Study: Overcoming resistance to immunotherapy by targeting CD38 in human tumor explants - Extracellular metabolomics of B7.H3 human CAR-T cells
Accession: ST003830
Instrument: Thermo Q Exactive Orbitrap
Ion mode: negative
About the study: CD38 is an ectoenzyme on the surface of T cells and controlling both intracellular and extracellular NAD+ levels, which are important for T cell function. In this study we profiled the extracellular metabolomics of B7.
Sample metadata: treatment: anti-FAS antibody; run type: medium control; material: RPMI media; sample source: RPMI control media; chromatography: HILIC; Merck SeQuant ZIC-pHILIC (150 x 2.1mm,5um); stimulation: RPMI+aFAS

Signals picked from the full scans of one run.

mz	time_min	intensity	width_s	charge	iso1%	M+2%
191.010	12.20	5.0e5	5	-	-	-
275.040	12.20	4.4e5	12	-	-	-
254.894	12.20	4.2e5	11	-	-	-
80.965	12.20	3.1e5	358	-	-	-
176.933	12.20	3.0e5	12	-	-	-
189.040	12.20	2.5e5	14	-	-	-
314.864	12.22	1.6e6	12	1	15	21
218.905	12.22	8.1e5	12	-	-	-
292.894	12.22	5.2e5	11	-	-	-
272.041	12.22	4.3e5	9	-	-	-
310.956	12.22	4.1e5	11	1	16	19
408.923	12.22	2.8e5	11	-	-	-
138.970	12.24	1.7e6	11	-	-	-
288.987	12.24	1.4e6	13	1	9	-
96.963	12.24	8.5e5	11	-	-	-
136.940	12.24	5.6e5	14	1	17	17
434.813	12.24	5.5e5	13	-	-	-
296.973	12.24	4.1e5	9	-	-	-
96.969	12.26	2.3e6	6	-	-	-
217.016	12.26	5.1e5	13	-	-	-
294.179	12.26	4.3e5	190	-	-	-
391.032	12.26	4.2e5	15	-	-	-
236.105	12.26	3.6e5	86	-	-	-
206.945	12.26	2.2e5	11	-	-	-
212.989	12.28	1.1e6	12	1	13	17
230.999	12.28	1.0e6	13	1	13	17
380.052	12.28	9.5e5	29	-	-	-
319.047	12.28	2.4e5	13	-	-	-
293.997	12.30	1.6e6	13	-	-	-
272.077	12.30	3.7e5	13	-	-	-
126.989	12.30	3.5e5	13	-	-	-
140.983	12.30	2.3e5	15	-	-	-
293.175	12.32	2.3e6	207	-	-	-
98.967	12.32	4.1e5	116	-	-	-
88.004	12.32	2.8e5	163	-	-	-
117.036	12.32	2.3e5	33	-	-	-
221.154	12.32	2.3e5	93	-	-	-
98.956	12.34	2.5e6	5	-	-	-
131.082	12.34	1.5e6	5	-	-	-
191.011	12.34	7.2e5	12	-	-	-
218.944	12.34	4.1e5	8	-	-	-
238.891	12.34	2.2e5	7	-	-	-
372.971	12.36	2.4e6	8	1	13	6
371.974	12.36	6.1e5	9	-	-	-
88.040	12.36	3.0e5	188	-	-	-
113.024	12.38	2.0e6	8	-	-	-
130.087	12.38	1.4e6	58	-	-	-
87.009	12.38	1.2e6	92	-	-	-
205.035	12.38	4.8e5	8	-	-	-
175.025	12.40	5.3e5	12	-	-	-
177.004	12.40	3.5e5	21	-	-	-
207.014	12.42	4.2e5	12	1	10	-
310.988	12.42	3.3e5	12	-	-	-
170.993	12.42	2.4e5	16	-	-	-
137.024	12.44	4.0e5	20	-	-	-
321.046	12.50	1.4e6	13	1	14	-
259.046	12.50	4.3e5	15	-	-	-
365.036	12.50	3.0e5	12	-	-	-
163.025	12.51	2.3e6	16	1	6	-
103.004	12.51	4.9e5	16	-	-	-
305.047	12.51	4.1e5	16	-	-	-
277.056	12.51	3.8e5	15	1	14	-
285.154	12.53	4.7e5	14	1	11	-
261.025	12.55	5.6e5	14	1	12	-
317.062	12.61	6.4e5	14	1	13	-
125.024	12.63	8.8e5	66	-	-	-
143.035	12.63	8.6e5	34	-	-	-
351.038	12.63	6.3e5	19	1	13	-
113.024	12.67	1.7e6	30	-	-	-
100.985	12.67	8.9e5	71	-	-	-
313.004	12.69	3.1e5	63	-	-	-
333.046	12.69	3.1e5	27	-	-	-
244.997	12.69	2.1e5	11	-	-	-
129.019	12.71	1.5e6	9	-	-	-
208.934	12.71	1.5e6	39	-	-	-
311.001	12.71	2.4e5	11	1	35	-
210.931	12.73	6.1e5	40	-	-	-
288.909	12.73	2.3e5	30	-	-	-
406.902	12.77	2.2e5	48	-	-	-
129.019	12.79	1.8e6	9	-	-	-
319.031	12.79	8.7e5	12	1	15	-
161.009	12.79	5.4e5	32	-	-	-
286.912	12.79	4.9e5	31	-	-	-
336.898	12.81	4.0e5	53	1	26	14
159.114	12.83	6.3e5	18	1	10	-
361.022	12.87	3.0e5	15	-	-	-
379.033	12.89	1.7e6	18	1	13	-
397.043	12.89	1.5e6	37	1	13	-
378.037	12.89	4.7e5	18	-	-	-
396.047	12.89	3.4e5	36	-	-	-
174.947	12.89	2.9e5	61	-	-	-
390.981	12.89	2.6e5	32	-	-	-
94.993	12.89	2.1e5	14	-	-	-
427.054	12.95	1.9e6	17	1	15	5
426.057	12.95	4.6e5	15	-	-	-
261.025	13.01	7.8e5	20	1	10	-
113.024	13.03	1.4e6	26	-	-	-
238.967	13.03	2.3e5	24	-	-	-
129.019	13.05	1.8e6	28	-	-	-
130.051	13.05	6.7e5	7	-	-	-
408.047	13.07	2.4e5	24	-	-	-
131.082	13.16	1.9e6	20	-	-	-
130.087	13.16	1.1e6	17	-	-	-
409.043	13.16	8.5e5	24	1	16	-
477.069	13.16	3.1e5	14	-	-	-
391.033	13.16	2.3e5	21	-	-	-
115.999	13.16	2.1e5	24	-	-	-
381.031	13.18	6.1e5	13	1	17	-
143.035	13.22	7.1e5	123	-	-	-
94.993	13.26	2.6e5	22	-	-	-
240.054	13.28	3.8e5	9	-	-	-
367.032	13.30	4.3e5	14	1	15	-
323.146	13.32	4.2e5	16	1	15	-
298.913	13.32	2.7e5	79	-	-	-
162.960	13.32	2.5e5	75	-	-	-
321.046	13.32	2.4e5	15	-	-	-
231.014	13.36	4.5e5	14	-	-	-
485.199	13.36	2.9e5	16	-	-	-
189.004	13.42	2.1e6	13	1	6	-
113.024	13.46	1.3e6	7	-	-	-
245.030	13.46	4.1e5	13	-	-	-
130.087	13.48	1.2e6	7	-	-	-
145.092	13.50	4.9e5	12	-	-	-
129.019	13.52	9.4e5	12	-	-	-
298.057	13.52	3.8e5	14	1	16	-
145.103	13.52	3.2e5	15	-	-	-
347.025	13.56	1.7e6	16	1	15	5
313.185	13.56	1.6e6	20	1	12	-
142.998	13.56	8.3e5	13	-	-	-
265.057	13.56	3.6e5	20	-	-	-
291.055	13.56	2.3e5	21	-	-	-
153.112	13.58	2.5e6	16	-	-	-
146.095	13.58	4.7e5	16	-	-	-
203.088	13.58	4.2e5	20	-	-	-
124.988	13.58	3.7e5	12	-	-	-
320.063	13.58	3.1e5	26	1	21	-
140.983	13.58	2.8e5	16	-	-	-
94.993	13.58	2.6e5	15	-	-	-
96.970	13.59	1.7e6	24	-	-	-
113.024	13.59	1.2e6	12	-	-	-
185.090	13.59	6.7e5	19	-	-	-
145.092	13.59	4.0e5	17	-	-	-
130.051	13.61	8.1e5	57	-	-	-
127.003	13.61	4.7e5	10	-	-	-
105.019	13.61	4.0e5	30	-	-	-
96.977	13.65	7.3e5	171	-	-	-
217.035	13.67	3.2e5	13	-	-	-
233.030	13.69	2.4e5	15	-	-	-
127.003	13.71	1.0e6	6	1	6	-
126.056	13.73	8.5e5	26	-	-	-
194.906	13.73	7.9e5	20	-	-	-
115.003	13.73	3.9e5	15	-	-	-
210.931	13.73	2.9e5	12	-	-	-
310.902	13.73	2.5e5	14	-	-	-
286.912	13.73	2.2e5	11	-	-	-
341.192	13.77	4.2e5	8	1	10	-
89.024	13.79	2.4e6	14	-	-	-
292.891	13.79	2.4e5	10	-	-	-
233.924	13.79	2.4e5	40	-	-	-
235.078	13.81	4.4e5	10	-	-	-
155.947	13.81	2.2e5	44	-	-	-
123.902	13.81	2.0e5	139	-	-	-
154.947	13.83	2.3e6	47	-	-	-
391.180	13.83	4.8e5	12	1	11	-
293.063	13.83	2.6e5	15	-	-	-
117.036	13.85	2.2e5	64	-	-	-
113.024	13.89	1.2e6	6	-	-	-
739.405	13.91	2.7e5	29	-	-	-
89.024	13.92	2.5e6	17	-	-	-
96.970	13.92	1.3e6	15	-	-	-
173.042	13.92	3.5e5	17	-	-	-
581.263	13.92	2.2e5	43	-	-	-
619.306	13.94	4.1e5	25	1	27	-
131.077	13.94	3.4e5	8	-	-	-
718.427	13.94	2.5e5	27	-	-	-
173.110	13.96	1.3e6	21	-	-	-
113.024	13.96	1.2e6	28	-	-	-
154.062	13.96	6.7e5	35	-	-	-
94.993	13.96	3.2e5	10	-	-	-
131.087	13.96	2.9e5	21	-	-	-
445.193	13.96	2.2e5	32	-	-	-
126.056	13.98	9.3e5	53	-	-	-
213.084	13.98	5.9e5	29	-	-	-
173.116	13.98	4.9e5	16	-	-	-
173.096	14.00	2.1e6	16	-	-	-
173.092	14.00	5.1e5	17	-	-	-
169.098	14.00	5.1e5	31	-	-	-
891.536	14.00	4.5e5	22	-	-	-
173.164	14.00	4.1e5	14	-	-	-
271.081	14.00	3.3e5	23	-	-	-
196.089	14.00	2.5e5	35	-	-	-
112.088	14.00	2.4e5	16	-	-	-
173.094	14.02	8.8e5	18	-	-	-
239.140	14.02	2.6e5	146	-	-	-
130.087	14.06	1.4e6	28	1	12	-
178.059	14.06	1.4e6	36	1	7	-
869.555	14.06	8.6e5	17	1	42	10
132.079	14.06	4.9e5	20	-	-	-
385.172	14.06	4.3e5	31	-	-	-
211.060	14.06	4.2e5	36	-	-	-
357.224	14.06	2.3e5	14	-	-	-
892.537	14.06	2.1e5	22	-	-	-
183.112	14.08	2.4e6	20	-	-	-
383.192	14.08	3.3e5	18	1	28	-
717.424	14.10	9.0e5	25	-	-	-
370.202	14.10	7.2e5	32	-	-	-
131.077	14.10	4.7e5	16	-	-	-
251.094	14.10	4.2e5	23	-	-	-
557.305	14.10	4.0e5	23	1	28	-
209.081	14.10	3.2e5	16	-	-	-
369.186	14.12	2.8e5	29	-	-	-
705.449	14.12	2.5e5	15	-	-	-
114.056	14.14	9.4e5	148	-	-	-
130.051	14.14	7.0e5	112	-	-	-
138.093	14.14	4.1e5	16	-	-	-
112.040	14.14	3.8e5	203	-	-	-
531.335	14.14	3.2e5	20	1	21	-
115.076	14.14	2.4e5	211	-	-	-
117.036	14.14	2.1e5	22	-	-	-
96.977	14.15	7.4e5	29	-	-	-
347.069	14.15	4.1e5	32	1	10	-
105.019	14.15	3.6e5	13	-	-	-
173.167	14.15	2.4e5	16	-	-	-
173.119	14.15	2.1e5	15	-	-	-
89.024	14.17	2.3e6	114	-	-	-
543.311	14.17	6.3e5	28	-	-	-
164.056	14.19	2.9e5	76	-	-	-
565.293	14.23	5.9e5	32	-	-	-
110.025	14.23	3.1e5	205	-	-	-
131.046	14.27	2.1e5	41	-	-	-
391.180	14.29	4.7e5	17	-	-	-
174.954	14.31	7.4e5	28	-	-	-
96.970	14.33	1.3e6	15	-	-	-
173.957	14.33	1.0e6	35	1	17	-
129.019	14.33	6.4e5	117	1	6	-
76.970	14.35	1.3e6	175	-	-	-
235.078	14.35	5.2e5	19	1	9	-
233.924	14.35	3.4e5	25	-	-	-
155.947	14.35	3.2e5	29	-	-	-
156.944	14.35	2.3e5	31	-	-	-
232.924	14.37	1.9e6	186	-	-	-
96.977	14.39	7.0e5	155	-	-	-
313.931	14.39	3.2e5	15	-	-	-
235.953	14.39	3.1e5	15	-	-	-
301.050	14.39	2.2e5	22	-	-	-
259.009	14.39	2.1e5	14	-	-	-
286.912	14.46	4.1e5	170	-	-	-
232.976	14.46	3.3e5	13	-	-	-
187.120	14.48	1.0e6	20	1	9	-
100.985	14.48	7.8e5	91	-	-	-
210.931	14.48	3.9e5	169	-	-	-
208.934	14.50	9.4e5	166	-	-	-
347.026	14.52	1.0e6	15	1	15	-
272.992	14.54	2.8e5	19	-	-	-
310.902	14.60	5.1e5	156	-	-	-
105.019	14.62	3.4e5	56	-	-	-
82.030	14.68	2.4e5	139	-	-	-
116.928	14.74	2.0e6	32	-	-	-
273.883	14.74	1.2e6	40	-	-	-
196.903	14.74	7.4e5	31	-	-	-
435.045	14.74	7.2e5	13	1	16	-
428.838	14.76	2.3e5	55	1	35	-
274.880	14.78	5.3e5	35	-	-	-
350.861	14.80	1.1e6	51	-	-	-
192.911	14.80	8.6e5	32	-	-	-
270.888	14.80	3.0e5	32	-	-	-
258.921	14.82	7.3e5	181	-	-	-
117.928	14.82	2.7e5	28	-	-	-
351.860	14.86	3.1e5	48	-	-	-
313.004	14.86	2.1e5	112	-	-	-
149.009	14.88	7.4e5	12	-	-	-
94.993	14.88	3.9e5	21	-	-	-
96.970	15.01	1.1e6	65	-	-	-
114.933	15.03	2.5e5	9	-	-	-
100.985	15.31	7.9e5	27	-	-	-
105.019	15.31	2.8e5	8	-	-	-
174.947	15.33	2.2e5	85	-	-	-
184.000	15.35	6.1e5	14	1	7	-
396.865	15.35	2.7e5	108	-	-	-
113.024	15.37	8.2e5	149	-	-	-
197.958	15.37	2.5e5	305	-	-	-
390.981	15.39	2.4e5	125	-	-	-
238.891	15.45	1.4e6	19	-	-	-
130.087	15.45	9.8e5	56	-	-	-
336.898	15.45	6.3e5	129	1	24	-
474.843	15.45	3.3e5	70	1	31	-
414.876	15.45	2.3e5	84	1	33	23
276.931	15.49	4.2e5	179	-	-	-
260.873	15.49	2.5e5	20	-	-	-
198.954	15.53	9.4e5	305	-	-	-
484.879	15.53	4.7e5	112	-	-	-
242.961	15.53	3.5e5	304	-	-	-
105.019	15.53	2.9e5	12	-	-	-
220.936	15.53	2.2e5	174	-	-	-
407.902	15.53	2.1e5	119	-	-	-
170.997	15.54	3.6e5	165	-	-	-
411.090	15.66	2.8e5	151	-	-	-
406.902	15.68	9.9e5	129	-	-	-
292.891	15.72	4.6e5	160	-	-	-
94.993	15.72	4.4e5	17	-	-	-
370.869	15.72	2.3e5	125	-	-	-
105.019	15.74	2.9e5	17	-	-	-
164.984	15.74	2.2e5	302	-	-	-
298.913	15.82	3.5e5	170	-	-	-
96.970	16.00	9.5e5	39	-	-	-
314.886	16.00	2.1e5	162	-	-	-
94.993	16.02	4.8e5	14	-	-	-
135.945	16.06	3.9e5	108	-	-	-
100.985	16.12	8.8e5	51	-	-	-
467.141	16.12	2.6e5	157	-	-	-
130.051	16.14	4.7e5	25	1	9	-
130.087	16.32	8.7e5	17	-	-	-
328.925	16.37	5.1e5	168	-	-	-
94.993	16.39	5.2e5	12	-	-	-
101.024	16.41	2.1e6	98	-	-	-
89.024	16.41	1.6e6	83	-	-	-
105.019	16.41	2.6e5	40	-	-	-
130.051	16.47	4.8e5	73	-	-	-
95.980	16.49	8.5e5	96	-	-	-
270.007	16.49	5.2e5	17	1	12	-
130.087	16.67	8.2e5	15	-	-	-
105.019	16.67	2.3e5	7	-	-	-
145.098	16.91	7.2e5	54	-	-	-
130.087	16.93	8.4e5	12	-	-	-
105.019	16.93	2.3e5	7	-	-	-
94.993	16.95	5.9e5	11	-	-	-
116.071	16.97	3.0e5	59	-	-	-
250.947	16.99	3.7e5	179	-	-	-
105.019	17.03	2.1e5	12	-	-	-
130.087	17.05	8.0e5	8	-	-	-
94.993	17.05	5.8e5	7	-	-	-
320.895	17.05	2.8e5	171	-	-	-
172.970	17.11	4.0e5	189	-	-	-
154.960	17.15	2.6e5	166	-	-	-
313.931	17.17	3.2e5	42	-	-	-
94.993	17.25	5.9e5	12	-	-	-
105.019	17.25	2.2e5	10	-	-	-
94.993	17.35	5.7e5	12	-	-	-
145.983	17.44	8.0e5	3	-	-	-
204.913	17.44	2.4e5	45	-	-	-
200.957	17.46	3.9e5	12	-	-	-
244.905	17.46	3.6e5	48	-	-	-
246.929	17.48	2.9e5	14	-	-	-
478.857	17.48	2.1e5	5	-	-	-
266.928	17.50	4.2e5	8	-	-	-
310.877	17.50	3.8e5	7	-	-	-
356.884	17.50	3.2e5	6	-	-	-
141.981	17.52	3.3e5	6	-	-	-
352.894	17.52	3.1e5	8	-	-	-
416.841	17.52	2.7e5	16	-	-	-
286.890	17.54	9.1e5	32	-	-	-
168.973	17.54	4.2e5	8	-	-	-
168.961	17.54	3.8e5	7	-	-	-
438.865	17.54	2.3e5	8	-	-	-
306.921	17.56	3.1e5	17	-	-	-
187.960	17.56	2.3e5	8	-	-	-
208.954	17.58	4.6e5	14	-	-	-
254.928	17.60	6.6e5	25	-	-	-
102.990	17.60	6.1e5	33	-	-	-
162.948	17.60	4.7e5	7	-	-	-
180.926	17.62	9.6e5	26	-	-	-
162.984	17.62	4.3e5	13	-	-	-
84.990	17.62	3.8e5	15	-	-	-
661.449	17.64	1.4e6	18	-	-	-
720.266	17.64	7.7e5	21	-	-	-
830.738	17.64	7.0e5	19	-	-	-
484.866	17.64	5.1e5	16	-	-	-
580.312	17.65	2.3e6	22	-	-	-
845.728	17.65	2.0e6	17	-	-	-
855.729	17.65	1.5e6	9	-	-	-
919.701	17.65	1.1e6	16	-	-	-
162.951	17.65	8.5e5	14	-	-	-
923.364	17.65	7.9e5	22	-	-	-
822.754	17.65	6.9e5	17	-	-	-
458.826	17.65	5.8e5	17	-	-	-
586.817	17.65	5.0e5	24	-	-	-
185.976	17.65	4.8e5	13	-	-	-
560.817	17.67	2.5e6	23	-	-	-
162.967	17.67	2.0e6	34	-	-	-
683.776	17.67	2.0e6	13	3	73	-
951.192	17.67	1.5e6	19	-	-	-
334.875	17.67	1.4e6	31	-	-	-
303.908	17.67	1.2e6	22	-	-	-
454.852	17.67	1.1e6	21	-	-	-
294.886	17.67	9.0e5	17	-	-	-
220.918	17.67	5.5e5	16	-	-	-
182.923	17.67	4.2e5	14	-	-	-
229.023	17.67	3.9e5	11	-	-	-
895.705	17.69	2.0e6	13	-	-	-
803.071	17.69	1.9e6	16	3	77	-
508.834	17.69	1.9e6	25	-	-	-
838.395	17.69	1.7e6	19	-	-	-
767.751	17.69	1.6e6	15	3	69	-
931.025	17.69	1.6e6	19	-	-	-
979.345	17.69	1.5e6	14	-	-	-
124.001	17.69	1.3e6	38	-	-	-
190.943	17.69	1.2e6	14	-	-	-
972.685	17.69	1.1e6	13	-	-	-
76.200	17.69	1.0e6	18	-	-	-
387.878	17.69	1.0e6	24	-	-	-
